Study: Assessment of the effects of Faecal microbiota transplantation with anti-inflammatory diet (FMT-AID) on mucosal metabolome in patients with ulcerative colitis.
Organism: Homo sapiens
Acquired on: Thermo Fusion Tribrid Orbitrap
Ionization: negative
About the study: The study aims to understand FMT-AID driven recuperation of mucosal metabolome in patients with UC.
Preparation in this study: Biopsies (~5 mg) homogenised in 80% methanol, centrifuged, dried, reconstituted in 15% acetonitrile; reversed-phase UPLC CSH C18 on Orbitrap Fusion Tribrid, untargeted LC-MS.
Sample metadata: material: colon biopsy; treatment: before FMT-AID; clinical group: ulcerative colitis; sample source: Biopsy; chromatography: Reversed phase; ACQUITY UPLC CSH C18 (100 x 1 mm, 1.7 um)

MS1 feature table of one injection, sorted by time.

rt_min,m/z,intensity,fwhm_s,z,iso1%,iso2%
13.05,89.0151,1.1e4,52,-,-,-
13.05,116.9146,1.0e4,28,-,-,-
13.05,183.0663,7.9e3,27,-,-,-
13.08,100.9258,6.8e3,27,-,-,-
13.08,388.8741,6.8e3,7,-,-,-
13.14,91.0128,4.6e4,11,-,-,-
13.14,90.9936,4.1e4,34,-,-,-
13.17,393.8498,1.0e4,61,-,-,-
13.17,233.9105,6.8e3,7,-,-,-
13.17,283.8931,6.7e3,32,-,-,-
13.20,361.8724,8.4e3,55,-,-,-
13.20,490.8175,8.0e3,57,-,-,-
13.20,396.8913,8.0e3,12,-,-,-
13.20,154.9186,7.0e3,39,-,-,-
13.20,133.0141,6.5e3,9,-,-,-
13.23,112.9990,2.0e4,20,-,-,-
13.23,162.9824,6.7e3,30,-,-,-
13.23,100.0038,6.7e3,30,-,-,-
13.23,187.8887,6.6e3,15,-,-,-
13.26,203.0866,7.7e3,34,-,-,-
13.26,137.8989,7.0e3,18,-,-,-
13.32,154.9961,6.9e3,22,-,-,-
13.35,182.8966,6.1e3,15,-,-,-
13.38,157.0141,5.5e3,27,-,-,-
13.41,336.8561,7.0e3,43,-,-,-
13.44,168.0302,9.3e3,62,-,-,-
13.44,178.0509,7.3e3,22,-,-,-
13.44,204.9567,5.3e3,11,-,-,-
13.50,109.0293,7.2e3,29,-,-,-
13.50,286.9124,6.3e3,21,-,-,-
13.53,160.9764,5.6e3,12,-,-,-
13.53,226.0651,5.3e3,9,-,-,-
13.56,174.9515,6.8e3,20,-,-,-
13.56,239.1291,6.2e3,12,-,-,-
13.56,229.1446,5.2e3,23,-,-,-
13.59,174.9605,8.6e3,41,-,-,-
13.59,154.9749,6.0e3,9,-,-,-
13.62,334.9407,5.4e3,18,-,-,-
13.65,177.0556,6.5e3,14,-,-,-
13.65,197.0820,5.9e3,14,-,-,-
13.65,111.0450,4.9e3,12,-,-,-
13.68,453.8553,6.3e3,21,-,-,-
13.71,89.0256,1.6e4,50,-,-,-
13.71,96.9610,5.9e3,20,-,-,-
13.74,112.9990,2.2e4,20,-,-,-
13.74,155.0461,6.2e3,9,-,-,-
13.77,333.8956,7.5e3,46,-,-,-
13.83,90.9935,3.8e4,9,-,-,-
13.83,90.7731,6.8e3,11,-,-,-
